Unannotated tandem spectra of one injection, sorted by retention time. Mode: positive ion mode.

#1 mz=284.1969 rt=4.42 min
M/Z  Int. %
159.0679  100
175.0609  80
198.0900  70
284.1993  60
186.0553  42
172.0747  36
184.0743  34
174.0546  21
146.0620  18
183.0715  18
185.0849  18
188.0707  16
212.1055  16
160.0727  13
199.0901  13
162.0554  12
202.0899  9
158.0601  8

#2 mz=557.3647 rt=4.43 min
M/Z  Int. %
270.1853  100
272.2013  54
288.1964  37
271.1902  20
286.1776  15
284.2052  13
289.2035  7
285.2021  7
273.2098  5

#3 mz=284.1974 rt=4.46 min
M/Z  Int. %
159.0663  100
172.0746  46
175.0614  31
186.0607  30
198.0919  24
184.0750  21
160.0734  20
146.0584  14
158.0606  12
176.0699  12
174.0550  10
188.0686  9
185.0782  8
200.0966  8
147.0678  8
173.0790  8
202.0819  7
212.1067  6

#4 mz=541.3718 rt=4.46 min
M/Z  Int. %
272.2016  100
270.1866  66
273.2038  12
271.1894  11

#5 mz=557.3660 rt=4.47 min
M/Z  Int. %
272.2006  100
270.1859  47
288.1948  31
284.2009  11
273.2053  11
271.1850  8
289.2021  6
285.2069  5

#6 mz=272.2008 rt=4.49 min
M/Z  Int. %
272.2023  100
159.0682  41
172.0762  16
270.1868  15
184.0755  13
185.0812  6
160.0717  5
173.0798  5
186.0898  4
175.0628  3
168.0805  2

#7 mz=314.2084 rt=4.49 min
M/Z  Int. %
314.2107  100
159.0675  77
184.0732  48
172.0750  42
175.0643  24
162.0540  24
158.0564  24
160.0748  16
198.0922  13
196.0776  12
174.0544  11
185.0812  11
186.0891  11
146.0618  10
296.1989  10
188.0704  10
224.1076  10
173.0791  7

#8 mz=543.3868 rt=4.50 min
M/Z  Int. %
272.1983  100
288.2006  35
270.1812  27
289.1979  11
273.2000  10
286.1816  10
271.1757  9
274.2060  6
339.9745  6
312.9502  6
346.1846  6
348.9892  6
480.5530  5
324.0524  5
242.1091  5
225.1402  4
243.1517  4
376.9882  4

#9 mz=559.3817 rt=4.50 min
M/Z  Int. %
272.2014  100
288.1956  81
270.1870  41
273.2054  22
289.1990  17
271.1885  13
298.2177  5

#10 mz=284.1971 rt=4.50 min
M/Z  Int. %
159.0672  100
284.2001  74
175.0613  51
184.0746  34
172.0743  31
162.0525  31
186.0609  29
188.0699  22
147.0646  15
160.0748  14
176.0656  14
146.0578  13
228.1320  12
202.0844  12
130.0647  10
200.0739  10
158.0596  9
173.0796  9

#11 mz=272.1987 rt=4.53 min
M/Z  Int. %
272.2021  100
159.0675  31
270.1859  25
184.0749  16
172.0755  14
175.0627  13
185.0819  7
168.0798  3
160.0722  3
186.0769  3
188.0733  3
173.0798  2
198.0924  2
147.0673  1

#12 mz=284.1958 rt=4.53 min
M/Z  Int. %
186.0553  100
175.0628  93
159.0693  58
184.0750  44
188.0693  40
146.0586  38
147.0652  27
172.0763  24
176.0683  19
200.0711  16
174.0542  14
160.0726  13
162.0550  12
210.0888  11
158.0547  11
189.0798  10
202.0843  8
198.0893  7

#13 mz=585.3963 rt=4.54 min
M/Z  Int. %
298.2175  100
288.1960  30
299.2220  15
296.2003  11
314.2134  9
297.2028  9
270.1838  5
315.2227  5
289.2008  5

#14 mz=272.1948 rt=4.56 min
M/Z  Int. %
159.0671  100
270.1856  84
184.0741  64
175.0645  45
185.0792  23
186.0639  23
172.0758  22
173.0818  14
188.0760  13
147.0681  10
198.0877  8
174.0553  8
160.0710  6
158.0609  6
146.0610  6
130.0622  4

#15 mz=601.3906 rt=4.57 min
M/Z  Int. %
314.2131  100
315.2124  17
288.1955  14
210.0891  5
319.0927  5
202.0918  5
298.2107  5
312.1950  5
212.1544  4

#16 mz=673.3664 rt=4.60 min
M/Z  Int. %
673.3737  100
381.2610  66
382.2665  29
315.1093  27
357.1856  17
528.3315  14
503.2301  13
442.0255  13
257.0980  12
277.0903  12
209.1294  11
433.2250  10
527.3110  10
158.1119  9
595.1014  9
300.9690  8
380.2514  8
168.0082  8

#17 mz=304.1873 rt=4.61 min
M/Z  Int. %
175.0619  100
302.2113  93
159.0690  52
172.0726  21
188.0693  14
146.0583  14
160.0816  14
228.1060  14
270.1841  12
184.0467  11
70.9872  10
162.0584  10
197.8914  10
214.0933  9
301.1997  9
186.0881  9
192.0617  9
118.0700  9

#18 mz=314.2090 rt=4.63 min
M/Z  Int. %
314.2129  100
159.0676  57
172.0746  38
175.0619  23
184.0746  20
160.0727  13
158.0602  13
188.0712  11
196.0756  11
198.0920  11
296.2008  11
130.0661  8
146.0548  8
162.0534  7
174.0577  5
312.2012  5
185.0833  5
216.1033  5

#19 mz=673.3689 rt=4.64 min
M/Z  Int. %
673.3783  100
315.1041  73
381.2598  67
503.2490  51
333.1118  19
211.1288  16
504.2587  16
527.3163  15
171.1374  14
382.2661  13
153.0239  11
313.1317  10
187.0560  9
272.8309  9
316.1314  9
451.1988  9
284.0945  9
297.1221  9

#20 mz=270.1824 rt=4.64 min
M/Z  Int. %
186.0561  100
159.0675  94
185.0855  94
184.0725  82
202.0897  44
172.0779  41
188.0660  40
168.0799  35
146.0637  30
229.1758  22
122.0720  20
197.1210  20
180.9469  19
227.0867  19
176.0672  18
199.1037  18
200.0818  18
175.0658  17

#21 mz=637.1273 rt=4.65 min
M/Z  Int. %
536.0861  100
260.1652  60
294.9463  45
276.9357  40
333.9886  33
289.0127  28
537.0929  23
175.0652  19
534.0833  12
193.0524  11
295.9502  11
261.1717  10
492.1144  10
291.9915  10
300.0008  10
343.1092  9
259.9934  9
188.0718  8

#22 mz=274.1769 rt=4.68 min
M/Z  Int. %
274.1810  100
272.2005  63
175.0658  48
159.0686  30
186.0564  27
201.0780  16
172.0742  16
188.0725  16
189.0766  15
173.0831  8
248.9410  6
132.0790  6
187.0660  5
75.0167  5
130.0577  5
146.0653  5
174.0693  5
176.0649  5

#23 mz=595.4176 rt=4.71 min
M/Z  Int. %
298.2159  100
296.2010  22
299.2177  13
314.2079  8
312.1933  6
391.1667  5
245.0443  5
272.1465  5
286.1865  5
317.0635  4
373.2360  4
159.0669  4
207.0144  4
551.1909  4
298.1113  4
540.4689  4

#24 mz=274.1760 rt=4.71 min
M/Z  Int. %
274.1797  100
175.0594  73
272.1995  56
186.0509  22
188.0680  13
189.0836  11
146.0617  11
160.0653  10
230.1221  10
172.0780  10
176.0598  10
214.1270  10
159.0632  6
163.0548  6
134.0569  5
187.0593  4
190.0439  4
199.1034  4

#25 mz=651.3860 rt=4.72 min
M/Z  Int. %
171.1376  100
153.1275  80
135.1174  11
154.1311  10
189.1527  9
172.1416  7
275.1093  7
97.0626  6
147.0666  6
293.1237  4
239.0964  4

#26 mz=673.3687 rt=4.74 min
M/Z  Int. %
673.3723  100
381.2616  73
315.1056  47
503.2492  22
527.3149  21
203.0259  12
382.2741  10
528.3408  10
357.1895  9
211.1361  8
316.1066  7
333.1112  6
504.2435  6
288.1864  6
85.0300  6
227.0383  6
355.1572  5
168.0327  5

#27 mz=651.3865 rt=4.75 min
M/Z  Int. %
171.1363  100
153.1261  96
135.1181  14
154.1279  13
111.0461  7
239.0946  6
189.1470  6
111.1104  6
129.0542  6
147.0685  6
275.1093  5
172.1400  5
136.1179  4

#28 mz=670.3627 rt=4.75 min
M/Z  Int. %
315.1028  100
381.2602  69
527.3219  53
153.1262  46
503.2487  31
334.0819  24
169.0457  23
221.0373  22
129.0522  21
171.0704  21
561.2980  21
179.1419  21
191.0381  21
211.1340  20
383.2522  20
185.0075  19
245.1140  19
331.1364  18

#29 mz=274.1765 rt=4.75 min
M/Z  Int. %
272.1998  100
175.0624  98
159.0659  26
172.0701  24
176.0709  20
186.0563  13
147.0743  12
259.1508  11
146.0565  10
188.0708  9
132.0790  8
170.0548  8
189.0697  8
270.1942  8
224.9685  7
192.0703  7
202.0915  7
211.9592  7

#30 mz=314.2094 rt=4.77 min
M/Z  Int. %
314.2120  100
175.0620  22
159.0676  22
172.0748  15
312.2310  14
198.0904  13
184.0750  13
188.0711  13
158.0587  8
146.0612  7
174.0551  6
185.0807  5
160.0726  5
147.0680  5
199.0971  5
176.0690  5
202.0882  4
200.1031  4

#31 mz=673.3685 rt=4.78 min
M/Z  Int. %
673.3753  100
315.1053  59
381.2535  54
527.3217  29
211.1289  26
503.2430  17
382.2663  16
333.1181  14
528.3207  10
537.2228  10
169.0449  9
316.1040  9
383.2696  8
212.1354  7
245.0341  7
85.0300  7
305.1294  7
391.1481  7

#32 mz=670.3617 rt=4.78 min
M/Z  Int. %
381.2615  100
315.1114  50
527.3096  35
211.1247  25
409.1724  25
537.2078  25
207.0234  22
503.2564  21
538.2235  21
415.2258  20
205.0015  19
289.1427  17
533.6735  17
459.1942  17
331.1527  16
304.1170  15
135.1217  15
173.0040  15

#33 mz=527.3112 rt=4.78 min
M/Z  Int. %
527.3159  100
381.2593  54
211.1279  29
357.1882  28
261.1658  22
358.1825  17
121.0106  14
257.7980  12
260.1665  12
272.1989  8
525.3133  8
116.0697  7
298.2102  7
402.1727  7
281.1150  6
290.0227  6
316.2065  6
279.1094  6

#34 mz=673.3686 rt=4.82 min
M/Z  Int. %
381.2604  100
315.1035  94
527.3196  49
503.2434  45
357.1738  31
211.1271  27
504.2554  18
333.1152  15
289.1540  14
383.2758  12
316.1049  12
212.1417  11
305.1295  11
391.1017  11
382.2751  11
192.1786  10
543.3028  10
564.1204  10

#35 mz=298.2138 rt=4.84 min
M/Z  Int. %
298.2171  100
159.0667  34
184.0763  32
172.0760  19
185.0821  15
296.1982  7
186.0886  6
198.0905  5
168.0791  4
160.0739  4
210.0875  3
158.0555  3
145.0490  3
183.0662  3
173.0811  3
199.0955  3
175.0592  2
214.1179  2

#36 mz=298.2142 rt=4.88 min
M/Z  Int. %
298.2177  100
159.0671  37
184.0755  30
185.0824  18
172.0774  16
186.0897  11
296.2043  6
160.0736  6
198.0932  6
210.0947  5
168.0798  4
173.0826  3
183.0669  2
211.1017  2
242.1486  2

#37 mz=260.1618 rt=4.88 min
M/Z  Int. %
260.1621  100
175.0638  54
188.0736  17
147.0698  8
176.0582  6
258.1500  6
186.0716  5
173.0773  4
104.0446  4
200.0761  4
241.1883  3
146.0559  3
159.0711  3
174.0539  3
162.0472  3
187.0507  3
189.0749  3
172.9516  2

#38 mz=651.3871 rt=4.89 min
M/Z  Int. %
153.1279  100
171.1378  99
135.1172  28
239.0939  19
189.1458  18
172.1459  11
153.0525  9
154.1327  8
85.0267  6
111.1177  5
83.0475  5
111.0468  5
129.0513  5
171.0710  4
201.0791  4
275.1134  4

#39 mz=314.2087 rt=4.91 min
M/Z  Int. %
159.0681  100
175.0623  79
198.0911  73
188.0689  42
184.0772  41
172.0756  39
146.0606  24
312.2225  24
174.0532  20
162.0545  18
176.0683  15
212.1098  14
158.0612  13
160.0735  13
199.0992  13
185.0834  12
173.0804  11
202.0842  11

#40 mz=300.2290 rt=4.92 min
M/Z  Int. %
300.2331  100
298.2174  69
159.0674  35
184.0751  21
172.0759  21
185.0816  14
160.0712  8
186.0887  4
173.0839  4

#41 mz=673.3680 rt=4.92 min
M/Z  Int. %
381.2573  100
315.1064  61
503.2434  28
527.3190  27
382.2626  27
409.1754  15
245.0326  14
203.0232  12
147.0657  11
316.1021  11
357.1885  11
391.1653  11
211.1313  11
528.3247  10
305.1257  9
158.9967  9
333.1168  9
537.2261  9

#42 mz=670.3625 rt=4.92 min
M/Z  Int. %
381.2591  100
315.1050  79
503.2501  42
537.2171  38
527.3224  37
245.0315  33
305.1282  28
203.0191  27
153.1276  26
331.1352  23
129.0547  21
415.2357  21
538.2174  21
317.1269  21
329.1286  21
263.0422  20
71.0462  20
147.0636  20

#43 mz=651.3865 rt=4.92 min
M/Z  Int. %
153.1274  100
171.1386  77
135.1159  14
154.1297  10
239.0911  8
189.1481  8
293.1239  7
172.1435  7
111.0453  4

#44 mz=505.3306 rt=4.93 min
M/Z  Int. %
153.1265  100
171.1390  56
135.1190  16
154.1318  9
111.1153  9
107.0834  7
172.1424  5
416.1104  5
129.0639  4
112.1212  4
415.2397  4

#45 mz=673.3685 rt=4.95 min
M/Z  Int. %
673.3784  100
381.2629  76
315.1058  41
503.2489  28
382.2663  20
316.1115  15
211.1333  13
527.3218  11
85.0242  8
185.0076  7
537.2435  7
528.3143  7
561.2977  6
288.1913  5
317.1327  5
127.0298  5
229.0598  5
169.0424  5

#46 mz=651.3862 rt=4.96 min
M/Z  Int. %
153.1268  100
171.1382  77
135.1173  24
154.1310  17
257.0944  11
189.1488  10
172.1411  10
239.0906  9
107.0832  8
275.1116  7
85.0278  5
201.0781  5
171.0639  5

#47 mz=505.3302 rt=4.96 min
M/Z  Int. %
153.1264  100
171.1383  28
135.1167  22
136.1188  7
111.1177  6
172.1446  5
109.1019  5
154.1320  5

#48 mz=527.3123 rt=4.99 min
M/Z  Int. %
527.3178  100
381.2601  60
357.1863  40
211.1284  25
169.0442  13
187.0579  12
358.1880  11
245.1048  10
382.2605  8
397.2285  7
287.1143  6
186.0929  5
183.0965  4
313.1312  4
229.1272  4
384.3670  4
332.1348  4
373.1744  4

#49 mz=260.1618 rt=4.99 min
M/Z  Int. %
260.1652  100
175.0643  22
147.0649  10
176.0628  8
188.0697  6
258.1522  6
104.0511  4
206.0983  4
118.0629  3
159.0704  3
186.0551  3
189.0732  3
184.0724  3
216.9812  3
202.0825  3
204.1720  3
146.0616  2
161.0506  2

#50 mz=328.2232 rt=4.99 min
M/Z  Int. %
172.0750  100
326.2464  97
159.0660  92
310.2101  24
173.0865  20
160.0685  19
230.1124  19
158.0582  18
325.2328  18
183.0672  17
202.0858  17
188.0749  15
175.0571  15
171.0691  14
146.0634  13
176.0726  13
174.0526  12
186.0931  10

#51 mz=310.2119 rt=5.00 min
M/Z  Int. %
159.0670  100
188.0684  75
172.0724  49
310.2156  46
184.0735  31
186.0598  31
245.1035  30
174.0567  27
160.0733  26
263.1189  24
175.0648  22
183.0646  21
146.0616  19
177.0070  17
189.0582  14
226.0885  14
117.0608  12
185.0461  12

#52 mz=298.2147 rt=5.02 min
M/Z  Int. %
298.2183  100
184.0765  42
159.0678  27
185.0837  24
172.0753  15
186.0894  7
168.0804  6
198.0902  4
173.0818  2
160.0735  2

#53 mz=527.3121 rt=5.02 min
M/Z  Int. %
381.2591  100
527.3159  95
357.1919  57
211.1326  49
382.2651  17
358.1843  11
187.0529  10
318.1254  6
181.0239  6
331.1484  5
169.0451  5
200.9968  5
170.0467  5
83.0518  5
258.1465  5
444.4273  5
499.8310  5
151.1765  4

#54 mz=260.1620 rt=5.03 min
M/Z  Int. %
260.1653  100
175.0646  45
147.0690  9
188.0735  8
176.0755  8
146.0559  6
258.1427  5
186.0496  5
181.0668  4
202.1099  4
159.0656  4
189.0699  4
94.0627  3
164.0658  3
194.9077  3
199.0586  2
203.0898  2
162.0554  2

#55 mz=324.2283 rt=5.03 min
M/Z  Int. %
324.2324  100
172.0741  60
198.0921  42
159.0681  34
184.0754  21
168.0834  10
199.0937  10
186.0910  9
200.1098  7
224.1105  7
185.0800  7
158.0611  6
182.1033  6
160.0702  6
210.0924  5
170.0604  5
173.0806  5
190.0310  5

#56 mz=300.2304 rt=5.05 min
M/Z  Int. %
300.2345  100
298.2175  25
159.0687  24
172.0761  13
184.0752  12
185.0830  5
173.0805  4
186.0876  3
160.0724  3
168.0786  2

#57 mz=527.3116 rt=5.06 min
M/Z  Int. %
527.3174  100
381.2600  59
211.1292  42
357.1871  39
358.1916  8
169.0469  7
209.0829  6
212.1431  6
382.2679  6
281.1259  4
287.1110  4
410.1629  4
305.1287  4
323.1470  4
160.0007  3
263.1098  3
187.0578  3
271.1274  3

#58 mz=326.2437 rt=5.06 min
M/Z  Int. %
324.2320  100
172.0742  80
198.0904  54
159.0680  47
199.0938  28
173.0803  19
184.0774  18
160.0739  12
186.0885  11
185.0812  9
183.0649  8

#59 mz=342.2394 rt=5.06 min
M/Z  Int. %
342.2420  100
159.0684  38
340.2260  27
172.0749  17
324.2373  15
158.0568  13
184.0753  13
198.0926  9
186.0854  8
176.0731  7
196.0766  7
160.0722  7
173.0871  7
185.0858  6
197.0759  6
244.1316  5
175.0610  5
202.0873  5

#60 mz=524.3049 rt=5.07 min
M/Z  Int. %
381.2628  100
357.1892  66
211.1272  61
153.1264  39
331.1459  35
171.1359  32
317.1322  23
203.0986  20
135.0032  19
170.2128  17
329.1288  17
415.2354  16
306.1324  15
287.1244  14
203.0168  13
219.0234  13
359.6679  13
263.1146  13

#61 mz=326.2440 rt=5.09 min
M/Z  Int. %
326.2480  100
172.0747  45
324.2317  33
198.0913  17
159.0681  12
184.0754  10
160.0720  8
173.0801  6
185.0803  6
212.1070  6
186.0885  4
183.0691  4
196.0773  3
199.0981  3
146.0607  2
174.0855  2
268.1652  2
187.1028  2

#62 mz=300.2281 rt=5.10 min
M/Z  Int. %
300.2322  100
298.2184  56
159.0704  20
172.0769  15
184.0746  10
185.0833  8
186.0865  6
168.0798  5
173.0826  4
214.0820  4
160.0834  4
227.0875  3
285.1760  3
147.0588  3
183.0618  3
201.0779  3
95.0791  3
118.0697  3

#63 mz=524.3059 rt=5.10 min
M/Z  Int. %
381.2624  100
357.1861  88
211.1305  72
153.1289  31
245.1089  23
245.0327  21
305.1266  21
379.2426  21
171.1396  20
270.1102  19
299.1191  19
331.1368  17
209.0828  16
409.1689  15
263.1174  15
263.0483  13
98.9652  13
227.0918  13

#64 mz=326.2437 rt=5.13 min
M/Z  Int. %
326.2480  100
324.2334  73
172.0760  42
198.0902  26
159.0690  13
184.0749  10
173.0808  10
186.0928  8
199.0981  4
212.1048  4
160.0729  3
183.0593  3
146.0317  3
185.0858  3

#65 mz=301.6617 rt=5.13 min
M/Z  Int. %
175.0628  100
159.0668  68
186.0575  54
184.0743  43
188.0699  39
172.0716  34
299.2170  32
174.0552  25
147.0698  21
149.0056  16
228.1059  16
89.0378  15
160.0683  14
168.0511  13
176.0756  13
187.0595  13
185.0858  13
202.0870  13

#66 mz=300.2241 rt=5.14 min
M/Z  Int. %
300.2283  100
298.2157  81
159.0678  55
184.0726  22
172.0730  18
245.1080  15
188.0690  13
132.0426  9
175.0634  8
116.9851  8
200.0762  8
186.0585  7
146.0595  6
187.0595  6
214.0836  6
203.0172  5
232.1089  5
240.0415  5

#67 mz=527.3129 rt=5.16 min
M/Z  Int. %
381.2604  100
357.1901  83
211.1320  51
382.2647  18
358.1937  12
187.0572  12
415.2366  12
409.1736  10
263.1180  9
411.2049  7
169.0485  7
287.1158  7
98.9734  7
317.1259  6
416.2404  6
85.0184  5
177.0035  5
196.0842  4

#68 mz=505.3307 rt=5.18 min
M/Z  Int. %
153.1262  100
171.1396  47
135.1161  21
154.1306  13
107.0834  6

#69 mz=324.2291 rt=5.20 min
M/Z  Int. %
324.2331  100
172.0758  56
198.0923  33
159.0692  25
184.0762  22
185.0843  16
160.0735  12
199.0960  10
173.0795  10
186.0929  9
183.0664  4
210.0934  4
168.0811  4
200.1084  4
225.1126  3
212.1080  3
256.1759  2
182.0990  2

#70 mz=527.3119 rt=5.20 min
M/Z  Int. %
527.3156  100
357.1909  70
381.2599  62
211.1309  46
358.1938  15
382.2694  14
187.0618  11
212.1357  10
169.0424  7
313.0863  7
359.1952  6
245.1073  5
287.1136  5
185.0035  5
383.1777  5
383.2650  5
267.1228  5
134.9959  4

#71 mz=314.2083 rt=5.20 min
M/Z  Int. %
175.0614  100
188.0724  26
159.0652  22
186.0539  22
189.0803  20
146.0568  18
312.2047  17
174.0576  16
184.0705  15
245.1094  15
170.0966  12
263.1096  12
246.1160  10
209.0831  9
203.0247  9
227.0996  9
147.0643  8
172.0706  8

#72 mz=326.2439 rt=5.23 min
M/Z  Int. %
326.2467  100
172.0744  29
324.2328  29
159.0682  16
198.0915  10
173.0826  10
160.0741  7
184.0784  5
186.0843  4
210.0878  4
199.0938  3
190.0309  3
185.0828  2
146.0322  2
183.0661  2
212.1070  2
224.1117  2
120.0431  1

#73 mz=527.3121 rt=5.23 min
M/Z  Int. %
527.3144  100
357.1881  50
381.2608  44
211.1300  41
382.2631  21
263.1107  7
245.1113  6
187.0577  5
358.1892  5
212.1340  5
221.1049  5
269.1162  5
227.0960  4
305.1213  4
430.9853  4
383.7018  4
123.0032  4
314.0908  4

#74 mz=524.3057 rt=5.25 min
M/Z  Int. %
357.1865  100
381.2583  81
211.1305  74
409.1787  30
171.1382  22
317.1293  19
169.0452  18
245.0313  15
187.0507  14
299.1138  14
410.1717  13
397.2328  13
156.0745  11
129.0565  11
116.9850  11
300.1178  10
355.2242  10
245.1110  10

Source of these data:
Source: Pseudomonas aeruginosa
MS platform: microTOF LC
Study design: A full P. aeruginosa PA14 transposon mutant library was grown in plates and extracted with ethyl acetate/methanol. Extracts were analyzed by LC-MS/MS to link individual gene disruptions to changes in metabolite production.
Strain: PA14
Genotype: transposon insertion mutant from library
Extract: ethyl acetate/methanol
Title: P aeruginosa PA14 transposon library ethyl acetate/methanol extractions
